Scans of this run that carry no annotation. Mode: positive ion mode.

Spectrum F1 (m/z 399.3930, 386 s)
**>50%** 397.291
**5-20%** 271.142, 319.222, 361.234, 397.215, 397.251
**<5%** 91.059, 185.010, 208.106, 209.115, 263.092, 287.068, 313.243, 336.194

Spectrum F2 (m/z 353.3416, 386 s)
**>50%** 123.118, 133.088, 165.090, 169.084, 211.067, 225.227, 233.046, 289.181, 291.209, 293.141, 315.190, 333.278, 351.128, 351.252

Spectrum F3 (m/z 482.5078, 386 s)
**>50%** 465.377
**20-50%** 283.174, 466.378
**5-20%** 133.089, 177.113, 204.087, 221.137, 265.162, 284.181, 359.199, 399.304, 463.363, 467.380, 480.391

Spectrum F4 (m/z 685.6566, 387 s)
**>50%** 133.086, 177.109, 221.137, 265.165, 503.303, 619.434, 683.432
**20-50%** 161.110, 271.263, 309.193, 315.286, 353.213, 397.244, 597.449

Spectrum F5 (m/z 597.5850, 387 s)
**>50%** 415.254, 595.382
**20-50%** 133.087, 177.114, 221.135, 315.283, 531.384
**5-20%** 239.148, 265.162, 341.233, 427.247, 532.396, 548.019, 595.313

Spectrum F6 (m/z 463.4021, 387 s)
**>50%** 177.112, 283.173
**20-50%** 133.086, 144.074, 199.092, 239.149, 284.178, 301.210, 337.165, 431.282, 439.257, 460.314
**5-20%** 271.262, 377.191

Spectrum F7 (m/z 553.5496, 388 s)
**>50%** 371.226, 551.355
**20-50%** 133.086, 177.111, 315.285, 372.231
**5-20%** 175.096, 221.135, 230.103, 265.158, 271.270, 287.206, 465.378, 519.340

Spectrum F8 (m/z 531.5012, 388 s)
**>50%** 529.371
**<5%** 531.498

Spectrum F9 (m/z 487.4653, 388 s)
**>50%** 485.346
**<5%** 453.286

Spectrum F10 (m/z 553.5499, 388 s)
**>50%** 133.085, 177.112, 371.226, 551.357
**20-50%** 221.138, 227.236, 265.167, 271.266, 315.288
**5-20%** 161.057, 254.143, 309.190, 372.233, 510.405

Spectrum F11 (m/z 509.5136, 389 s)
**>50%** 327.201, 507.328
**20-50%** 133.085, 177.109, 221.138, 475.305
**5-20%** 166.091, 225.222, 271.257, 283.177, 328.205, 476.307, 483.287, 496.395

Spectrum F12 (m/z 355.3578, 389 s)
**>50%** 353.265
**5-20%** 119.083, 216.921, 227.126, 243.162, 334.675, 353.207
**<5%** 152.112, 181.083, 211.059, 229.892, 232.103, 275.206, 307.091

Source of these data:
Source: Cyanobacteria
Mass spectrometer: maXis
Study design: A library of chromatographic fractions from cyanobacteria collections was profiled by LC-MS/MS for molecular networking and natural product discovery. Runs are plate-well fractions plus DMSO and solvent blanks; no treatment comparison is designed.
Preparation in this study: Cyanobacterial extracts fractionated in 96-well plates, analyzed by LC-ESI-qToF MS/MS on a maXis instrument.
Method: LC-ESI-qToF MS/MS, maXis
Study: Cyanobacteria
Repository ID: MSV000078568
